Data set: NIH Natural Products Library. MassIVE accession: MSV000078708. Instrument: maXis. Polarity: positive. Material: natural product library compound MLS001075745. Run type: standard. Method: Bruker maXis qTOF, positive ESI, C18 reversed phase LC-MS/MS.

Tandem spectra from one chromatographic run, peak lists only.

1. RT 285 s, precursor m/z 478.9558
|| mass/charge || height ||
|| 168.847 || 1448 ||
|| 204.081 || 1546 ||
|| 223.080 || 1710 ||
|| 235.027 || 1448 ||
|| 249.942 || 1644 ||
|| 250.122 || 1448 ||
|| 250.176 || 9999 ||
|| 252.172 || 1448 ||
|| 294.014 || 1448 ||
|| 335.021 || 1481 ||

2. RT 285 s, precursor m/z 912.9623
|| mass/charge || height ||
|| 107.963 || 829 ||
|| 249.053 || 1199 ||
|| 309.239 || 1094 ||
|| 457.123 || 829 ||
|| 457.169 || 1340 ||
|| 459.137 || 1094 ||
|| 479.119 || 9999 ||
|| 480.119 || 2187 ||
|| 481.143 || 1217 ||
|| 697.197 || 952 ||

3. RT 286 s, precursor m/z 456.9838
|| mass/charge || height ||
|| 181.077 || 6513 ||
|| 182.082 || 7118 ||
|| 188.068 || 9696 ||
|| 197.042 || 6210 ||
|| 215.049 || 9999 ||
|| 233.066 || 5454 ||
|| 271.057 || 6288 ||
|| 272.058 || 5229 ||
|| 289.067 || 6362 ||
|| 378.103 || 6440 ||

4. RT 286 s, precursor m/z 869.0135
|| mass/charge || height ||
|| 130.065 || 2732 ||
|| 170.058 || 850 ||
|| 188.070 || 3281 ||
|| 189.073 || 841 ||
|| 199.086 || 859 ||
|| 248.089 || 983 ||
|| 389.149 || 9999 ||
|| 390.153 || 2815 ||
|| 435.153 || 6430 ||
|| 436.151 || 1293 ||

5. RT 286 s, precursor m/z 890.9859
|| mass/charge || height ||
|| 210.054 || 522 ||
|| 271.056 || 862 ||
|| 272.067 || 344 ||
|| 390.132 || 336 ||
|| 435.156 || 348 ||
|| 457.137 || 9999 ||
|| 458.136 || 2627 ||
|| 459.146 || 1040 ||
|| 479.111 || 348 ||
|| 491.114 || 460 ||

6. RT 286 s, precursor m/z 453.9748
|| mass/charge || height ||
|| 130.063 || 9999 ||
|| 132.079 || 4660 ||
|| 146.061 || 5390 ||
|| 170.061 || 5825 ||
|| 181.074 || 6601 ||
|| 183.092 || 4465 ||
|| 188.068 || 5922 ||
|| 215.045 || 8930 ||
|| 261.018 || 4853 ||
|| 389.147 || 8349 ||

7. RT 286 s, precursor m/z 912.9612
|| mass/charge || height ||
|| 188.071 || 763 ||
|| 213.094 || 916 ||
|| 249.059 || 1038 ||
|| 250.058 || 870 ||
|| 367.036 || 901 ||
|| 457.136 || 1496 ||
|| 479.117 || 9999 ||
|| 480.120 || 2549 ||
|| 481.111 || 794 ||
|| 582.382 || 794 ||

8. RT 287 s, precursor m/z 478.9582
|| mass/charge || height ||
|| 97.087 || 880 ||
|| 103.051 || 736 ||
|| 130.067 || 736 ||
|| 167.095 || 896 ||
|| 223.028 || 704 ||
|| 225.230 || 880 ||
|| 250.177 || 9999 ||
|| 251.180 || 1072 ||
|| 252.187 || 624 ||
|| 473.098 || 912 ||

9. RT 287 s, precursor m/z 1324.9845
|| mass/charge || height ||
|| 234.902 || 450 ||
|| 265.069 || 480 ||
|| 271.057 || 650 ||
|| 389.148 || 879 ||
|| 435.146 || 480 ||
|| 457.137 || 9999 ||
|| 458.141 || 2644 ||
|| 459.141 || 436 ||
|| 479.120 || 1506 ||
|| 907.249 || 436 ||

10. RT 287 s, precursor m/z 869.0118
|| mass/charge || height ||
|| 130.065 || 3232 ||
|| 171.090 || 1113 ||
|| 188.069 || 3281 ||
|| 189.074 || 1210 ||
|| 200.090 || 817 ||
|| 389.149 || 9999 ||
|| 390.149 || 2915 ||
|| 417.141 || 832 ||
|| 435.154 || 6176 ||
|| 436.158 || 760 ||

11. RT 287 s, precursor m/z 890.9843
|| mass/charge || height ||
|| 181.073 || 1095 ||
|| 230.747 || 565 ||
|| 271.055 || 1437 ||
|| 389.217 || 565 ||
|| 436.159 || 641 ||
|| 457.133 || 9999 ||
|| 458.142 || 3772 ||
|| 459.140 || 821 ||
|| 479.114 || 530 ||
|| 480.126 || 547 ||

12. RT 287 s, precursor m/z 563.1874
|| mass/charge || height ||
|| 193.165 || 6524 ||
|| 275.077 || 8408 ||
|| 294.027 || 7247 ||
|| 308.675 || 6524 ||
|| 430.938 || 6669 ||
|| 440.105 || 6524 ||
|| 456.390 || 6811 ||
|| 479.112 || 9999 ||
|| 479.119 || 8844 ||
|| 491.119 || 7392 ||

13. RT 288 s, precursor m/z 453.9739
|| mass/charge || height ||
|| 109.989 || 7153 ||
|| 130.064 || 5693 ||
|| 159.093 || 7309 ||
|| 181.073 || 6459 ||
|| 188.067 || 6616 ||
|| 197.039 || 5693 ||
|| 215.047 || 6000 ||
|| 271.061 || 9999 ||
|| 389.151 || 6616 ||
|| 390.140 || 6078 ||

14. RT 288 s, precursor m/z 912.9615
|| mass/charge || height ||
|| 133.984 || 3130 ||
|| 220.943 || 2761 ||
|| 234.975 || 3252 ||
|| 250.177 || 7973 ||
|| 422.993 || 3066 ||
|| 454.288 || 2822 ||
|| 457.156 || 3620 ||
|| 479.117 || 9999 ||
|| 480.108 || 7055 ||
|| 481.116 || 2944 ||

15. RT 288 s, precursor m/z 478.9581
|| mass/charge || height ||
|| 130.069 || 1018 ||
|| 131.072 || 1127 ||
|| 199.214 || 1018 ||
|| 205.243 || 964 ||
|| 249.063 || 1036 ||
|| 250.177 || 9999 ||
|| 251.120 || 1091 ||
|| 251.183 || 3327 ||
|| 341.157 || 836 ||
|| 387.946 || 964 ||

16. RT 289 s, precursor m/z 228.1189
|| mass/charge || height ||
|| 95.084 || 9999 ||
|| 105.065 || 3188 ||
|| 108.083 || 3706 ||
|| 109.099 || 2932 ||
|| 117.075 || 3706 ||
|| 123.117 || 4826 ||
|| 134.099 || 3017 ||
|| 145.882 || 3188 ||
|| 164.903 || 2932 ||
|| 169.963 || 2844 ||

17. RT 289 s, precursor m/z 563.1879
|| mass/charge || height ||
|| 226.957 || 7719 ||
|| 250.183 || 9999 ||
|| 273.169 || 8422 ||
|| 323.121 || 7896 ||
|| 341.981 || 9301 ||
|| 373.297 || 9478 ||
|| 479.098 || 8599 ||
|| 482.525 || 8775 ||
|| 548.373 || 7719 ||
|| 558.336 || 8073 ||

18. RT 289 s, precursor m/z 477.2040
|| mass/charge || height ||
|| 250.090 || 837 ||
|| 250.177 || 9999 ||
|| 251.178 || 5273 ||
|| 255.037 || 905 ||
|| 265.053 || 1108 ||
|| 269.106 || 882 ||
|| 279.056 || 1222 ||
|| 326.848 || 860 ||
|| 384.906 || 905 ||
|| 437.042 || 1041 ||

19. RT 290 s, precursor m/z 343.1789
|| mass/charge || height ||
|| 109.097 || 690 ||
|| 134.113 || 1027 ||
|| 178.137 || 991 ||
|| 184.173 || 832 ||
|| 189.803 || 708 ||
|| 198.920 || 779 ||
|| 235.907 || 814 ||
|| 240.232 || 9999 ||
|| 241.238 || 1080 ||
|| 339.000 || 655 ||

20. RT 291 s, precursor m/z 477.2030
|| mass/charge || height ||
|| 103.905 || 769 ||
|| 118.064 || 749 ||
|| 162.954 || 850 ||
|| 243.139 || 1153 ||
|| 249.156 || 1214 ||
|| 250.177 || 9999 ||
|| 250.251 || 1012 ||
|| 251.181 || 830 ||
|| 252.184 || 1356 ||
|| 314.970 || 789 ||

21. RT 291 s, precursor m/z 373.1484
|| mass/charge || height ||
|| 131.085 || 4960 ||
|| 145.099 || 8373 ||
|| 157.101 || 4497 ||
|| 159.118 || 5390 ||
|| 171.116 || 4641 ||
|| 199.147 || 4033 ||
|| 213.162 || 4462 ||
|| 239.180 || 9203 ||
|| 254.201 || 4995 ||
|| 355.262 || 9999 ||

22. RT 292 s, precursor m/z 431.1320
|| mass/charge || height ||
|| 130.071 || 9015 ||
|| 225.144 || 7182 ||
|| 288.241 || 7745 ||
|| 303.789 || 6900 ||
|| 337.261 || 7182 ||
|| 348.858 || 6900 ||
|| 355.261 || 9999 ||
|| 393.151 || 7463 ||
|| 413.259 || 7182 ||
|| 428.802 || 7182 ||

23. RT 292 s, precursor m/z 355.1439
|| mass/charge || height ||
|| 105.070 || 8734 ||
|| 119.086 || 9037 ||
|| 131.086 || 8251 ||
|| 145.101 || 9999 ||
|| 157.100 || 7206 ||
|| 159.117 || 7509 ||
|| 171.117 || 7773 ||
|| 173.133 || 7904 ||
|| 183.117 || 7773 ||
|| 199.150 || 9169 ||

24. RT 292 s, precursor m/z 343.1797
|| mass/charge || height ||
|| 118.148 || 5087 ||
|| 122.052 || 3620 ||
|| 161.097 || 3620 ||
|| 183.171 || 4482 ||
|| 220.099 || 2759 ||
|| 240.230 || 9999 ||
|| 241.234 || 4223 ||
|| 250.030 || 2759 ||
|| 254.110 || 4397 ||
|| 321.196 || 3276 ||

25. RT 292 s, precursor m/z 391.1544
|| mass/charge || height ||
|| 105.072 || 4094 ||
|| 131.086 || 3798 ||
|| 145.098 || 4541 ||
|| 147.116 || 5014 ||
|| 157.099 || 3857 ||
|| 161.131 || 4333 ||
|| 175.107 || 3737 ||
|| 213.159 || 4123 ||
|| 239.178 || 3530 ||
|| 355.260 || 9999 ||

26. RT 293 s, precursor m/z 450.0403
|| mass/charge || height ||
|| 138.177 || 1064 ||
|| 140.156 || 2168 ||
|| 167.188 || 979 ||
|| 237.175 || 848 ||
|| 239.154 || 9999 ||
|| 240.158 || 1971 ||
|| 265.179 || 5952 ||
|| 266.184 || 918 ||
|| 310.215 || 2055 ||
|| 404.327 || 1608 ||

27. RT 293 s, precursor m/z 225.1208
|| mass/charge || height ||
|| 111.875 || 3332 ||
|| 131.095 || 3200 ||
|| 143.169 || 9999 ||
|| 144.986 || 2467 ||
|| 157.032 || 2800 ||
|| 169.155 || 2866 ||
|| 170.133 || 2467 ||
|| 225.119 || 3601 ||

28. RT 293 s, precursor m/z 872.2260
|| mass/charge || height ||
|| 160.143 || 7485 ||
|| 161.146 || 845 ||
|| 259.234 || 540 ||
|| 271.250 || 8788 ||
|| 272.253 || 1396 ||
|| 299.254 || 543 ||
|| 317.272 || 310 ||
|| 464.393 || 9999 ||
|| 465.393 || 2593 ||
|| 466.396 || 466 ||

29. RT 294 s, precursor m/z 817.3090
|| mass/charge || height ||
|| 121.149 || 616 ||
|| 123.127 || 482 ||
|| 213.239 || 554 ||
|| 254.288 || 665 ||
|| 327.243 || 506 ||
|| 337.372 || 1242 ||
|| 355.387 || 9999 ||
|| 356.390 || 4011 ||
|| 373.405 || 3745 ||
|| 374.404 || 2219 ||

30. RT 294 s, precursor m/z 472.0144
|| mass/charge || height ||
|| 123.008 || 4865 ||
|| 153.127 || 5043 ||
|| 160.139 || 5043 ||
|| 161.141 || 4412 ||
|| 205.875 || 4412 ||
|| 247.266 || 9999 ||
|| 298.294 || 5223 ||
|| 336.076 || 5404 ||
|| 355.390 || 5223 ||
|| 404.332 || 5765 ||

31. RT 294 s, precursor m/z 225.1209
|| mass/charge || height ||
|| 132.144 || 9999 ||
|| 133.112 || 8666 ||
|| 145.121 || 7778 ||
|| 175.100 || 4443 ||
|| 201.998 || 1111 ||
|| 209.264 || 9999 ||

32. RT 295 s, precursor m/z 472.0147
|| mass/charge || height ||
|| 151.130 || 4953 ||
|| 165.186 || 7027 ||
|| 196.203 || 6483 ||
|| 197.208 || 4862 ||
|| 199.187 || 5225 ||
|| 239.238 || 7296 ||
|| 240.250 || 7115 ||
|| 250.257 || 8917 ||
|| 265.272 || 9999 ||
|| 404.466 || 6576 ||

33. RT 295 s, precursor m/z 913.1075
|| mass/charge || height ||
|| 160.200 || 6943 ||
|| 161.201 || 651 ||
|| 162.210 || 244 ||
|| 259.326 || 704 ||
|| 299.361 || 1056 ||
|| 317.388 || 324 ||
|| 404.469 || 416 ||
|| 464.556 || 9999 ||
|| 465.557 || 2671 ||
|| 466.564 || 426 ||

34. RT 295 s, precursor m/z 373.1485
|| mass/charge || height ||
|| 96.026 || 9999 ||
|| 105.144 || 9320 ||
|| 128.149 || 8983 ||
|| 136.178 || 9491 ||
|| 144.943 || 7963 ||
|| 153.193 || 8134 ||
|| 168.206 || 8134 ||
|| 194.244 || 8813 ||
|| 243.096 || 8813 ||
|| 254.251 || 9491 ||

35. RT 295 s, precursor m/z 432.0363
|| mass/charge || height ||
|| 147.179 || 2771 ||
|| 154.183 || 3044 ||
|| 160.197 || 2663 ||
|| 165.188 || 2934 ||
|| 209.243 || 3044 ||
|| 230.805 || 2881 ||
|| 239.241 || 9999 ||
|| 265.271 || 4348 ||
|| 266.292 || 3696 ||
|| 310.325 || 3913 ||

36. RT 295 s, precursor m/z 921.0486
|| mass/charge || height ||
|| 404.474 || 348 ||
|| 405.465 || 247 ||
|| 472.506 || 9999 ||
|| 473.507 || 3352 ||
|| 474.513 || 478 ||

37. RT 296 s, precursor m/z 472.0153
|| mass/charge || height ||
|| 140.155 || 5649 ||
|| 179.099 || 8051 ||
|| 203.102 || 5369 ||
|| 224.139 || 7312 ||
|| 239.152 || 9999 ||
|| 266.187 || 5834 ||
|| 273.750 || 5000 ||
|| 361.232 || 5369 ||
|| 426.138 || 6018 ||
|| 462.274 || 5554 ||

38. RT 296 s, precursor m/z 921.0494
|| mass/charge || height ||
|| 472.337 || 9999 ||
|| 473.340 || 3220 ||
|| 474.345 || 572 ||
|| 475.340 || 304 ||
|| 494.311 || 378 ||
|| 504.279 || 277 ||
|| 566.174 || 383 ||
|| 658.177 || 281 ||
|| 679.247 || 401 ||
|| 791.266 || 401 ||

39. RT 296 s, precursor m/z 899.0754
|| mass/charge || height ||
|| 140.155 || 1576 ||
|| 194.187 || 1688 ||
|| 239.157 || 1610 ||
|| 240.165 || 1068 ||
|| 265.180 || 3366 ||
|| 310.219 || 1533 ||
|| 404.327 || 9999 ||
|| 405.331 || 3186 ||
|| 432.334 || 2859 ||
|| 472.342 || 1077 ||

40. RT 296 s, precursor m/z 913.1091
|| mass/charge || height ||
|| 131.168 || 1540 ||
|| 160.144 || 3672 ||
|| 205.045 || 1304 ||
|| 230.267 || 1564 ||
|| 271.249 || 9999 ||
|| 404.318 || 1516 ||
|| 464.389 || 8315 ||
|| 465.394 || 2369 ||
|| 624.357 || 1279 ||
|| 662.568 || 1374 ||

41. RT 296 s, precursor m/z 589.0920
|| mass/charge || height ||
|| 140.159 || 4528 ||
|| 152.158 || 2287 ||
|| 194.187 || 2287 ||
|| 239.155 || 9237 ||
|| 265.176 || 6996 ||
|| 401.747 || 2422 ||
|| 404.323 || 9999 ||
|| 405.332 || 8476 ||
|| 488.301 || 2780 ||
|| 489.301 || 2287 ||

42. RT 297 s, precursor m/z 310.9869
|| mass/charge || height ||
|| 151.053 || 728 ||
|| 152.063 || 728 ||
|| 153.070 || 608 ||
|| 165.069 || 2270 ||
|| 177.068 || 1037 ||
|| 183.081 || 994 ||
|| 184.088 || 720 ||
|| 210.066 || 891 ||
|| 239.070 || 9999 ||
|| 240.071 || 694 ||

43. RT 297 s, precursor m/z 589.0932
|| mass/charge || height ||
|| 153.107 || 4895 ||
|| 178.046 || 5209 ||
|| 182.068 || 5414 ||
|| 265.086 || 9999 ||
|| 289.330 || 6147 ||
|| 293.086 || 5000 ||
|| 311.107 || 4792 ||
|| 444.509 || 6147 ||
|| 495.159 || 4582 ||
|| 543.287 || 4895 ||

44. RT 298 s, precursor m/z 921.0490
|| mass/charge || height ||
|| 249.926 || 7089 ||
|| 306.860 || 4636 ||
|| 389.846 || 6088 ||
|| 453.952 || 4455 ||
|| 473.186 || 8090 ||
|| 543.041 || 4455 ||
|| 566.964 || 4819 ||
|| 677.973 || 9999 ||
|| 789.992 || 8817 ||
|| 825.597 || 5727 ||

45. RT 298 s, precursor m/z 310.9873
|| mass/charge || height ||
|| 137.023 || 2004 ||
|| 141.071 || 1699 ||
|| 153.068 || 2593 ||
|| 165.070 || 2702 ||
|| 177.067 || 1808 ||
|| 183.080 || 2331 ||
|| 197.059 || 2418 ||
|| 210.068 || 2004 ||
|| 239.069 || 9999 ||
|| 240.073 || 3442 ||

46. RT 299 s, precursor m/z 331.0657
|| mass/charge || height ||
|| 119.063 || 1815 ||
|| 140.066 || 498 ||
|| 157.075 || 1032 ||
|| 160.012 || 1459 ||
|| 160.085 || 9999 ||
|| 161.088 || 2846 ||
|| 204.903 || 1317 ||
|| 265.056 || 1423 ||
|| 306.079 || 285 ||

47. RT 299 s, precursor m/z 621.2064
|| mass/charge || height ||
|| 115.928 || 9999 ||
|| 164.923 || 6619 ||
|| 272.900 || 7352 ||
|| 337.882 || 6031 ||
|| 349.054 || 6470 ||
|| 374.952 || 6325 ||
|| 374.998 || 9117 ||
|| 409.105 || 6764 ||
|| 493.508 || 8678 ||
|| 600.331 || 6325 ||

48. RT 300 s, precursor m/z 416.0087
|| mass/charge || height ||
|| 103.053 || 2724 ||
|| 117.061 || 1809 ||
|| 121.063 || 1705 ||
|| 132.075 || 1726 ||
|| 165.071 || 2849 ||
|| 193.062 || 1662 ||
|| 239.071 || 9999 ||
|| 240.074 || 1933 ||
|| 251.074 || 2016 ||
|| 296.092 || 4116 ||

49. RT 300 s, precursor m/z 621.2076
|| mass/charge || height ||
|| 144.076 || 9785 ||
|| 273.173 || 8330 ||
|| 305.174 || 9165 ||
|| 326.870 || 9165 ||
|| 346.049 || 8123 ||
|| 353.018 || 8123 ||
|| 440.782 || 8123 ||
|| 466.906 || 9999 ||
|| 581.378 || 9165 ||
|| 619.394 || 9999 ||

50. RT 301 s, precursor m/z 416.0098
|| mass/charge || height ||
|| 103.054 || 3361 ||
|| 120.080 || 2168 ||
|| 132.080 || 3181 ||
|| 165.069 || 6391 ||
|| 166.072 || 2771 ||
|| 221.060 || 4614 ||
|| 223.074 || 2455 ||
|| 239.068 || 9999 ||
|| 251.069 || 4345 ||
|| 296.089 || 3296 ||

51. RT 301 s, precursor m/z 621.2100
|| mass/charge || height ||
|| 100.054 || 8651 ||
|| 284.780 || 8651 ||
|| 312.868 || 9802 ||
|| 330.355 || 9228 ||
|| 331.205 || 9802 ||
|| 408.965 || 8651 ||
|| 460.063 || 9999 ||
|| 462.007 || 9802 ||
|| 484.560 || 9228 ||
|| 611.221 || 8651 ||

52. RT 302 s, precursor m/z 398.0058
|| mass/charge || height ||
|| 105.070 || 5986 ||
|| 117.057 || 5273 ||
|| 117.071 || 6142 ||
|| 132.079 || 9052 ||
|| 165.067 || 7245 ||
|| 193.067 || 7636 ||
|| 221.056 || 9135 ||
|| 223.073 || 9999 ||
|| 240.073 || 4960 ||
|| 251.068 || 9052 ||

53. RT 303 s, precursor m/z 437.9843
|| mass/charge || height ||
|| 132.081 || 9472 ||
|| 165.066 || 6489 ||
|| 168.056 || 6752 ||
|| 239.071 || 7455 ||
|| 251.071 || 7719 ||
|| 307.023 || 7719 ||
|| 335.012 || 9999 ||
|| 336.023 || 5000 ||
|| 353.031 || 7983 ||
|| 371.025 || 5966 ||

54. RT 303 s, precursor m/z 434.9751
|| mass/charge || height ||
|| 117.059 || 3818 ||
|| 132.079 || 7992 ||
|| 165.068 || 7402 ||
|| 221.058 || 4646 ||
|| 239.070 || 4370 ||
|| 251.069 || 6694 ||
|| 317.010 || 7045 ||
|| 335.022 || 9999 ||
|| 353.031 || 7284 ||
|| 398.140 || 5356 ||

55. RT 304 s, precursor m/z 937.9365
|| mass/charge || height ||
|| 107.965 || 4736 ||
|| 176.118 || 770 ||
|| 328.095 || 835 ||
|| 438.127 || 9999 ||
|| 439.128 || 1894 ||
|| 463.729 || 915 ||
|| 477.707 || 835 ||
|| 518.583 || 818 ||
|| 523.109 || 1653 ||
|| 524.105 || 915 ||

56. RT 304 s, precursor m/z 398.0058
|| mass/charge || height ||
|| 105.070 || 2055 ||
|| 115.057 || 1324 ||
|| 132.081 || 2793 ||
|| 165.069 || 9999 ||
|| 166.073 || 1539 ||
|| 193.065 || 3032 ||
|| 221.058 || 3662 ||
|| 223.077 || 1816 ||
|| 239.070 || 1913 ||
|| 251.070 || 1943 ||

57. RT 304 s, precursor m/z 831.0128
|| mass/charge || height ||
|| 105.069 || 684 ||
|| 120.081 || 1396 ||
|| 132.081 || 5815 ||
|| 133.083 || 796 ||
|| 221.058 || 549 ||
|| 239.070 || 421 ||
|| 251.070 || 2568 ||
|| 252.074 || 483 ||
|| 398.137 || 9999 ||
|| 399.140 || 3027 ||

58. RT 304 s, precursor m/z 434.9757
|| mass/charge || height ||
|| 117.060 || 5283 ||
|| 130.064 || 3359 ||
|| 132.082 || 9999 ||
|| 165.068 || 6113 ||
|| 221.056 || 4792 ||
|| 251.067 || 4755 ||
|| 317.010 || 3659 ||
|| 335.024 || 6943 ||
|| 353.030 || 4074 ||
|| 371.038 || 5058 ||

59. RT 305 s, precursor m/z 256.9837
|| mass/charge || height ||
|| 110.010 || 5205 ||
|| 111.081 || 4897 ||
|| 130.069 || 9999 ||
|| 143.046 || 5000 ||
|| 148.025 || 5410 ||
|| 152.070 || 6225 ||
|| 153.095 || 4794 ||
|| 207.046 || 5000 ||
|| 221.053 || 7348 ||
|| 223.043 || 5610 ||

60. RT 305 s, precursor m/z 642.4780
|| mass/charge || height ||
|| 132.079 || 9999 ||
|| 317.011 || 6923 ||
|| 318.011 || 3574 ||
|| 336.028 || 3989 ||
|| 353.028 || 6923 ||
|| 398.138 || 9613 ||
|| 399.138 || 4514 ||
|| 438.133 || 7201 ||
|| 454.095 || 4431 ||
|| 472.103 || 6093 ||

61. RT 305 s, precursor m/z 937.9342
|| mass/charge || height ||
|| 107.967 || 3637 ||
|| 182.056 || 865 ||
|| 323.035 || 785 ||
|| 398.154 || 833 ||
|| 438.129 || 9999 ||
|| 439.132 || 2307 ||
|| 523.110 || 2403 ||
|| 525.106 || 1025 ||
|| 602.055 || 1042 ||
|| 624.381 || 881 ||

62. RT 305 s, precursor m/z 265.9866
|| mass/charge || height ||
|| 129.031 || 4357 ||
|| 138.027 || 4860 ||
|| 140.050 || 3239 ||
|| 148.020 || 3686 ||
|| 150.032 || 3296 ||
|| 165.071 || 9999 ||
|| 181.047 || 3127 ||
|| 183.940 || 3686 ||
|| 184.031 || 3183 ||
|| 187.006 || 3127 ||

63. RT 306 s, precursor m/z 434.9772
|| mass/charge || height ||
|| 132.082 || 9999 ||
|| 153.993 || 4880 ||
|| 165.072 || 7841 ||
|| 190.013 || 5278 ||
|| 237.076 || 5122 ||
|| 239.072 || 4399 ||
|| 251.072 || 6401 ||
|| 336.016 || 4880 ||
|| 353.028 || 5600 ||
|| 371.042 || 6240 ||

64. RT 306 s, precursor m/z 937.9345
|| mass/charge || height ||
|| 107.966 || 3911 ||
|| 375.011 || 2571 ||
|| 398.124 || 3742 ||
|| 421.983 || 2624 ||
|| 424.998 || 2680 ||
|| 438.132 || 9999 ||
|| 439.130 || 3520 ||
|| 454.099 || 3183 ||
|| 479.179 || 2905 ||
|| 523.109 || 4860 ||

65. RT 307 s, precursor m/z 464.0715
|| mass/charge || height ||
|| 98.895 || 1716 ||
|| 118.052 || 1716 ||
|| 146.053 || 1940 ||
|| 160.087 || 9999 ||
|| 173.073 || 1754 ||
|| 181.041 || 1903 ||
|| 225.048 || 1754 ||
|| 239.074 || 2986 ||
|| 242.051 || 1716 ||
|| 271.155 || 3955 ||

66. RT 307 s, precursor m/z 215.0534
|| mass/charge || height ||
|| 102.011 || 4892 ||
|| 106.032 || 4575 ||
|| 109.050 || 4362 ||
|| 118.920 || 3298 ||
|| 128.054 || 3935 ||
|| 161.125 || 3618 ||
|| 183.088 || 9999 ||
|| 198.132 || 2978 ||

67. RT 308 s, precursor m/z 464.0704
|| mass/charge || height ||
|| 112.109 || 3596 ||
|| 120.079 || 3740 ||
|| 160.086 || 9999 ||
|| 161.089 || 3381 ||
|| 240.083 || 2590 ||
|| 263.048 || 3957 ||
|| 266.075 || 2661 ||
|| 302.154 || 2734 ||
|| 304.949 || 3525 ||
|| 374.795 || 2949 ||

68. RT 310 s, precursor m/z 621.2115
|| mass/charge || height ||
|| 129.056 || 4400 ||
|| 189.011 || 4201 ||
|| 302.085 || 4501 ||
|| 307.094 || 3801 ||
|| 347.866 || 4201 ||
|| 365.144 || 4501 ||
|| 479.209 || 3501 ||
|| 595.165 || 3700 ||
|| 599.348 || 3602 ||
|| 619.395 || 9999 ||

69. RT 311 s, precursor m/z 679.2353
|| mass/charge || height ||
|| 226.022 || 7251 ||
|| 267.088 || 7451 ||
|| 291.153 || 8628 ||
|| 320.996 || 8428 ||
|| 428.896 || 6862 ||
|| 438.908 || 7056 ||
|| 442.815 || 7251 ||
|| 546.115 || 9999 ||
|| 562.779 || 8428 ||
|| 617.061 || 9605 ||

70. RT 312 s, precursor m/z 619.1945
|| mass/charge || height ||
|| 133.979 || 9604 ||
|| 180.100 || 9999 ||
|| 300.857 || 9000 ||
|| 317.216 || 8597 ||
|| 333.031 || 7199 ||
|| 368.953 || 6800 ||
|| 382.960 || 6599 ||
|| 426.171 || 8404 ||
|| 492.805 || 6800 ||
|| 493.031 || 7401 ||

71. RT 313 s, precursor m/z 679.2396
|| mass/charge || height ||
|| 211.130 || 8149 ||
|| 215.125 || 9813 ||
|| 289.147 || 9628 ||
|| 324.174 || 8705 ||
|| 381.221 || 7963 ||
|| 399.804 || 9999 ||
|| 454.883 || 8520 ||
|| 492.806 || 9442 ||
|| 557.386 || 8891 ||
|| 676.836 || 9257 ||

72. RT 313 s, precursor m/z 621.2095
|| mass/charge || height ||
|| 172.955 || 4751 ||
|| 234.899 || 4157 ||
|| 261.098 || 5149 ||
|| 337.897 || 4655 ||
|| 457.948 || 3862 ||
|| 500.038 || 4751 ||
|| 517.079 || 3862 ||
|| 565.124 || 4356 ||
|| 573.191 || 4058 ||
|| 619.404 || 9999 ||

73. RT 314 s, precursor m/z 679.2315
|| mass/charge || height ||
|| 125.061 || 9654 ||
|| 192.942 || 7930 ||
|| 275.085 || 7413 ||
|| 291.936 || 7930 ||
|| 325.157 || 7585 ||
|| 447.119 || 9654 ||
|| 519.015 || 7413 ||
|| 570.399 || 7930 ||
|| 636.083 || 8447 ||
|| 638.273 || 9999 ||

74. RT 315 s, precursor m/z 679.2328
|| mass/charge || height ||
|| 160.966 || 8871 ||
|| 297.911 || 9621 ||
|| 309.057 || 9249 ||
|| 334.879 || 9057 ||
|| 339.033 || 9999 ||
|| 408.942 || 9621 ||
|| 409.188 || 9249 ||
|| 538.890 || 9057 ||
|| 571.098 || 9249 ||
|| 675.855 || 9057 ||

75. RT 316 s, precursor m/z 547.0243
|| mass/charge || height ||
|| 138.131 || 3657 ||
|| 168.142 || 2971 ||
|| 193.127 || 3427 ||
|| 239.071 || 8969 ||
|| 240.073 || 6401 ||
|| 265.086 || 9999 ||
|| 266.082 || 4685 ||
|| 310.112 || 3886 ||
|| 335.087 || 3142 ||
|| 405.180 || 3942 ||

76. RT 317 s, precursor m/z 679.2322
|| mass/charge || height ||
|| 135.998 || 7460 ||
|| 221.859 || 7778 ||
|| 253.999 || 8568 ||
|| 264.827 || 7933 ||
|| 294.687 || 7299 ||
|| 383.191 || 9837 ||
|| 476.060 || 7460 ||
|| 603.419 || 7616 ||
|| 649.368 || 7778 ||
|| 677.067 || 9999 ||

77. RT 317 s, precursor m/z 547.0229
|| mass/charge || height ||
|| 113.113 || 4587 ||
|| 140.113 || 9999 ||
|| 167.129 || 7431 ||
|| 181.052 || 4404 ||
|| 239.071 || 6786 ||
|| 240.074 || 4404 ||
|| 265.080 || 9906 ||
|| 282.014 || 5414 ||
|| 310.102 || 8622 ||
|| 404.179 || 6240 ||

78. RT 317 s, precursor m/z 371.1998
|| mass/charge || height ||
|| 150.894 || 1603 ||
|| 231.877 || 1680 ||
|| 241.006 || 2099 ||
|| 243.012 || 1947 ||
|| 252.030 || 1870 ||
|| 263.158 || 2060 ||
|| 268.262 || 9999 ||
|| 269.074 || 1755 ||
|| 269.273 || 2213 ||
|| 303.207 || 1565 ||

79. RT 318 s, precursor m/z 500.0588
|| mass/charge || height ||
|| 173.910 || 2409 ||
|| 175.032 || 2256 ||
|| 200.927 || 2102 ||
|| 259.013 || 2307 ||
|| 341.148 || 9999 ||
|| 342.147 || 3281 ||
|| 343.168 || 2153 ||
|| 344.165 || 2358 ||
|| 419.221 || 2256 ||
|| 442.846 || 2461 ||

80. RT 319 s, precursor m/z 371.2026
|| mass/charge || height ||
|| 95.087 || 2727 ||
|| 99.038 || 2597 ||
|| 172.933 || 2793 ||
|| 232.205 || 3181 ||
|| 255.966 || 2337 ||
|| 265.144 || 2986 ||
|| 268.259 || 9999 ||
|| 268.308 || 3117 ||
|| 271.931 || 2402 ||
|| 284.160 || 3051 ||

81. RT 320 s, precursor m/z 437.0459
|| mass/charge || height ||
|| 173.089 || 3955 ||
|| 222.916 || 4285 ||
|| 260.113 || 4285 ||
|| 272.227 || 4175 ||
|| 303.122 || 9999 ||
|| 336.900 || 4066 ||
|| 337.719 || 6595 ||
|| 349.167 || 5384 ||
|| 407.185 || 6374 ||
|| 430.915 || 6265 ||

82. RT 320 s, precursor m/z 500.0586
|| mass/charge || height ||
|| 133.108 || 3332 ||
|| 134.097 || 4472 ||
|| 161.092 || 3576 ||
|| 241.071 || 4309 ||
|| 272.043 || 3576 ||
|| 276.158 || 3496 ||
|| 296.010 || 4553 ||
|| 334.133 || 3332 ||
|| 341.146 || 9999 ||
|| 498.434 || 3740 ||

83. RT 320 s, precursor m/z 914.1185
|| mass/charge || height ||
|| 222.162 || 1023 ||
|| 341.145 || 9999 ||
|| 342.147 || 2442 ||
|| 433.791 || 795 ||
|| 434.732 || 871 ||
|| 437.197 || 2898 ||
|| 438.202 || 928 ||
|| 439.206 || 833 ||
|| 500.224 || 2842 ||
|| 501.230 || 1477 ||

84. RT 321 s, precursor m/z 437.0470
|| mass/charge || height ||
|| 107.006 || 3511 ||
|| 107.088 || 4043 ||
|| 116.078 || 3434 ||
|| 135.011 || 3891 ||
|| 140.029 || 4197 ||
|| 242.894 || 3511 ||
|| 303.118 || 9999 ||
|| 313.030 || 3968 ||
|| 335.323 || 3434 ||
|| 394.473 || 4197 ||

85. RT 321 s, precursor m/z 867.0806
|| mass/charge || height ||
|| 453.167 || 9999 ||
|| 454.169 || 2380 ||
|| 455.167 || 1079 ||

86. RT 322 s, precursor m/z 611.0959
|| mass/charge || height ||
|| 120.081 || 2563 ||
|| 135.081 || 1965 ||
|| 158.964 || 2221 ||
|| 160.088 || 4956 ||
|| 161.090 || 3503 ||
|| 233.106 || 2008 ||
|| 259.933 || 2179 ||
|| 271.156 || 9999 ||
|| 272.164 || 2093 ||
|| 437.186 || 2563 ||

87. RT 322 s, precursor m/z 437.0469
|| mass/charge || height ||
|| 108.094 || 4924 ||
|| 169.093 || 3750 ||
|| 193.141 || 3750 ||
|| 303.121 || 8127 ||
|| 304.121 || 9999 ||
|| 316.073 || 4064 ||
|| 327.087 || 4298 ||
|| 402.874 || 3828 ||
|| 411.969 || 4924 ||
|| 435.201 || 4142 ||

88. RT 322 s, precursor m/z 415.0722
|| mass/charge || height ||
|| 103.055 || 574 ||
|| 107.085 || 745 ||
|| 115.054 || 735 ||
|| 117.069 || 484 ||
|| 119.085 || 9999 ||
|| 120.091 || 2036 ||
|| 133.073 || 959 ||
|| 135.077 || 1587 ||
|| 143.086 || 484 ||
|| 148.990 || 484 ||

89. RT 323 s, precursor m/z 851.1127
|| mass/charge || height ||
|| 119.095 || 412 ||
|| 253.146 || 312 ||
|| 262.935 || 325 ||
|| 303.130 || 537 ||
|| 304.990 || 331 ||
|| 351.111 || 337 ||
|| 415.191 || 374 ||
|| 437.190 || 9999 ||
|| 438.195 || 4643 ||
|| 439.194 || 1023 ||

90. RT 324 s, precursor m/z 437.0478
|| mass/charge || height ||
|| 128.896 || 6921 ||
|| 131.081 || 7694 ||
|| 133.076 || 8652 ||
|| 157.053 || 6921 ||
|| 160.080 || 9999 ||
|| 254.888 || 7113 ||
|| 303.125 || 8269 ||
|| 330.830 || 7694 ||
|| 357.114 || 7502 ||
|| 390.995 || 7113 ||

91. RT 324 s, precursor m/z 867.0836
|| mass/charge || height ||
|| 274.105 || 1048 ||
|| 303.054 || 1022 ||
|| 413.753 || 1102 ||
|| 416.486 || 1048 ||
|| 433.086 || 1263 ||
|| 453.168 || 9999 ||
|| 454.181 || 1371 ||
|| 553.265 || 1290 ||
|| 591.055 || 1048 ||
|| 683.132 || 1156 ||

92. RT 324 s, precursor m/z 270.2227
|| mass/charge || height ||
|| 106.950 || 2534 ||
|| 107.084 || 3239 ||
|| 110.981 || 3027 ||
|| 151.058 || 3520 ||
|| 152.942 || 2605 ||
|| 156.963 || 2746 ||
|| 157.174 || 3449 ||
|| 158.192 || 9999 ||
|| 159.190 || 2888 ||
|| 263.058 || 2605 ||

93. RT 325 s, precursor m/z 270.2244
|| mass/charge || height ||
|| 107.083 || 3360 ||
|| 110.976 || 3607 ||
|| 126.042 || 3360 ||
|| 144.964 || 3852 ||
|| 147.000 || 3607 ||
|| 156.172 || 4344 ||
|| 158.189 || 9999 ||
|| 169.083 || 3935 ||
|| 183.112 || 3443 ||
|| 188.888 || 4016 ||

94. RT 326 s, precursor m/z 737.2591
|| mass/charge || height ||
|| 128.959 || 8967 ||
|| 181.130 || 9826 ||
|| 225.141 || 9999 ||
|| 249.936 || 7243 ||
|| 251.922 || 6897 ||
|| 303.141 || 6724 ||
|| 324.859 || 9307 ||
|| 412.297 || 7416 ||
|| 510.845 || 6724 ||
|| 601.162 || 8794 ||

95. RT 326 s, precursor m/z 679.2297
|| mass/charge || height ||
|| 110.073 || 8491 ||
|| 265.121 || 9999 ||
|| 286.065 || 9811 ||
|| 301.151 || 7734 ||
|| 332.853 || 8679 ||
|| 343.135 || 7734 ||
|| 439.209 || 8491 ||
|| 503.883 || 8867 ||
|| 555.097 || 7734 ||
|| 677.452 || 9623 ||

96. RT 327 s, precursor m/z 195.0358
|| mass/charge || height ||
|| 95.048 || 4397 ||
|| 111.041 || 1712 ||
|| 115.004 || 2314 ||
|| 121.026 || 9999 ||
|| 122.034 || 2685 ||
|| 129.045 || 1805 ||
|| 134.069 || 2037 ||
|| 134.104 || 2221 ||
|| 149.063 || 1898 ||
|| 156.964 || 1898 ||

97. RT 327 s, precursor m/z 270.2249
|| mass/charge || height ||
|| 128.061 || 5666 ||
|| 142.074 || 5499 ||
|| 147.041 || 5666 ||
|| 156.181 || 8999 ||
|| 158.190 || 9999 ||
|| 174.046 || 7999 ||
|| 181.870 || 2500 ||
|| 181.937 || 3500 ||
|| 210.936 || 6666 ||
|| 252.102 || 5666 ||

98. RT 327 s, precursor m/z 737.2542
|| mass/charge || height ||
|| 107.966 || 9999 ||
|| 129.992 || 5360 ||
|| 158.962 || 6085 ||
|| 178.121 || 6522 ||
|| 437.130 || 7247 ||
|| 437.184 || 7535 ||
|| 488.143 || 5941 ||
|| 562.285 || 5653 ||
|| 663.088 || 6085 ||
|| 731.408 || 5797 ||

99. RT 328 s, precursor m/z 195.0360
|| mass/charge || height ||
|| 95.049 || 4399 ||
|| 96.054 || 4699 ||
|| 96.993 || 4499 ||
|| 108.083 || 3401 ||
|| 112.928 || 4099 ||
|| 121.030 || 9999 ||
|| 121.049 || 3999 ||
|| 138.950 || 4099 ||
|| 149.062 || 4399 ||
|| 161.061 || 4199 ||

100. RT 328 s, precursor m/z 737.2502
|| mass/charge || height ||
|| 133.982 || 8397 ||
|| 383.799 || 8397 ||
|| 414.197 || 9999 ||
|| 423.932 || 9597 ||
|| 448.163 || 8799 ||
|| 455.011 || 7799 ||
|| 482.124 || 8598 ||
|| 520.866 || 8799 ||
|| 603.795 || 9000 ||
|| 629.159 || 7799 ||

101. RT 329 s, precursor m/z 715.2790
|| mass/charge || height ||
|| 102.071 || 5493 ||
|| 117.089 || 9999 ||
|| 117.103 || 6264 ||
|| 140.951 || 4943 ||
|| 158.962 || 5712 ||
|| 183.101 || 4834 ||
|| 189.011 || 4834 ||
|| 344.918 || 5385 ||
|| 382.821 || 5165 ||
|| 477.246 || 4943 ||

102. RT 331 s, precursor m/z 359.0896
|| mass/charge || height ||
|| 147.114 || 1632 ||
|| 160.085 || 9999 ||
|| 162.096 || 1758 ||
|| 166.980 || 1715 ||
|| 167.003 || 1882 ||
|| 210.139 || 1589 ||
|| 226.885 || 1548 ||
|| 271.167 || 1715 ||
|| 317.168 || 1966 ||
|| 357.258 || 1673 ||

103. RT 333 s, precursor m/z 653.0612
|| mass/charge || height ||
|| 130.874 || 4753 ||
|| 189.105 || 6230 ||
|| 215.108 || 4343 ||
|| 241.179 || 4753 ||
|| 242.116 || 4509 ||
|| 358.847 || 4917 ||
|| 373.178 || 4426 ||
|| 433.194 || 5493 ||
|| 437.191 || 6391 ||
|| 651.429 || 9999 ||

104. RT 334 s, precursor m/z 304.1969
|| mass/charge || height ||
|| 118.049 || 4553 ||
|| 148.151 || 2683 ||
|| 152.967 || 4473 ||
|| 208.946 || 2927 ||
|| 212.210 || 3416 ||
|| 212.238 || 9999 ||
|| 213.239 || 6343 ||
|| 215.995 || 3333 ||
|| 231.092 || 2439 ||
|| 263.077 || 2846 ||

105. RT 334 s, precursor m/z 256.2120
|| mass/charge || height ||
|| 98.968 || 6539 ||
|| 99.077 || 9999 ||
|| 144.992 || 8269 ||
|| 151.109 || 6343 ||
|| 162.806 || 5960 ||
|| 224.982 || 8078 ||
|| 235.082 || 3076 ||

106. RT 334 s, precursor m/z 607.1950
|| mass/charge || height ||
|| 223.093 || 8599 ||
|| 283.100 || 9999 ||
|| 330.971 || 6799 ||
|| 337.100 || 7799 ||
|| 437.183 || 6399 ||
|| 466.480 || 7399 ||
|| 469.318 || 7199 ||
|| 542.767 || 6599 ||
|| 567.293 || 6599 ||
|| 605.394 || 6599 ||

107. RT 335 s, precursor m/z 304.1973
|| mass/charge || height ||
|| 136.926 || 2489 ||
|| 166.802 || 1705 ||
|| 200.918 || 1659 ||
|| 211.072 || 2304 ||
|| 212.236 || 9999 ||
|| 213.240 || 1936 ||
|| 214.244 || 1889 ||
|| 214.868 || 1060 ||
|| 228.071 || 1705 ||
|| 234.957 || 2442 ||

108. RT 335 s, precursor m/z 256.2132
|| mass/charge || height ||
|| 194.071 || 7296 ||
|| 214.110 || 9999 ||
|| 242.150 || 9731 ||

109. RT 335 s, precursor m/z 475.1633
|| mass/charge || height ||
|| 120.984 || 9999 ||
|| 167.126 || 7499 ||
|| 239.084 || 6921 ||
|| 265.874 || 7307 ||
|| 276.840 || 8848 ||
|| 280.878 || 9426 ||
|| 301.929 || 9234 ||
|| 361.199 || 6921 ||
|| 372.836 || 9614 ||
|| 416.112 || 9999 ||

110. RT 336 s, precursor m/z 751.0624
|| mass/charge || height ||
|| 176.129 || 1684 ||
|| 259.913 || 1649 ||
|| 303.109 || 1720 ||
|| 337.107 || 2510 ||
|| 410.303 || 1899 ||
|| 437.192 || 9999 ||
|| 438.199 || 2258 ||
|| 483.208 || 1542 ||
|| 501.139 || 1684 ||
|| 749.476 || 2186 ||

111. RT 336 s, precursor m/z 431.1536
|| mass/charge || height ||
|| 105.071 || 2500 ||
|| 155.004 || 4480 ||
|| 155.970 || 3542 ||
|| 172.116 || 9999 ||
|| 289.960 || 6352 ||
|| 406.875 || 521 ||

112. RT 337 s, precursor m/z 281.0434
|| mass/charge || height ||
|| 133.018 || 5102 ||
|| 133.064 || 9999 ||
|| 155.995 || 4082 ||
|| 177.132 || 5000 ||
|| 193.867 || 510 ||
|| 243.059 || 1938 ||
|| 267.066 || 4592 ||
|| 272.930 || 3164 ||

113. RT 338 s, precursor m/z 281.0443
|| mass/charge || height ||
|| 97.071 || 3942 ||
|| 105.067 || 3557 ||
|| 133.066 || 9999 ||
|| 134.069 || 6347 ||
|| 135.060 || 3750 ||
|| 183.093 || 3654 ||
|| 212.134 || 4135 ||
|| 219.096 || 3845 ||
|| 219.178 || 4135 ||
|| 279.276 || 3364 ||

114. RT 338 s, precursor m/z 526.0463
|| mass/charge || height ||
|| 120.079 || 3198 ||
|| 155.039 || 2993 ||
|| 159.977 || 3742 ||
|| 160.089 || 9999 ||
|| 161.104 || 3198 ||
|| 228.155 || 3401 ||
|| 271.164 || 2993 ||
|| 301.065 || 3130 ||
|| 320.194 || 3606 ||
|| 350.887 || 3537 ||

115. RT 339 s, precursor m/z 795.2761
|| mass/charge || height ||
|| 136.958 || 7549 ||
|| 158.964 || 8870 ||
|| 327.825 || 9999 ||
|| 350.023 || 7925 ||
|| 382.151 || 8117 ||
|| 383.273 || 7549 ||
|| 391.164 || 7549 ||
|| 488.864 || 7172 ||
|| 636.690 || 7925 ||
|| 783.359 || 7549 ||

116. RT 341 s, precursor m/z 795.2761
|| mass/charge || height ||
|| 128.957 || 7547 ||
|| 247.059 || 9057 ||
|| 323.830 || 8680 ||
|| 346.153 || 7925 ||
|| 444.971 || 8680 ||
|| 448.306 || 9999 ||
|| 515.000 || 8680 ||
|| 562.893 || 7738 ||
|| 626.112 || 8493 ||
|| 731.058 || 7738 ||

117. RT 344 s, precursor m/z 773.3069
|| mass/charge || height ||
|| 117.090 || 3427 ||
|| 161.011 || 3903 ||
|| 226.957 || 3523 ||
|| 228.928 || 3427 ||
|| 282.956 || 3523 ||
|| 343.131 || 3713 ||
|| 386.364 || 9999 ||
|| 554.074 || 4760 ||
|| 556.682 || 3427 ||
|| 664.210 || 3332 ||

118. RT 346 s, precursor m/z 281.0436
|| mass/charge || height ||
|| 105.063 || 3134 ||
|| 133.069 || 9999 ||
|| 145.019 || 3559 ||
|| 149.017 || 847 ||
|| 149.059 || 3813 ||
|| 156.838 || 2457 ||
|| 212.088 || 932 ||
|| 226.993 || 4831 ||
|| 234.966 || 2373 ||
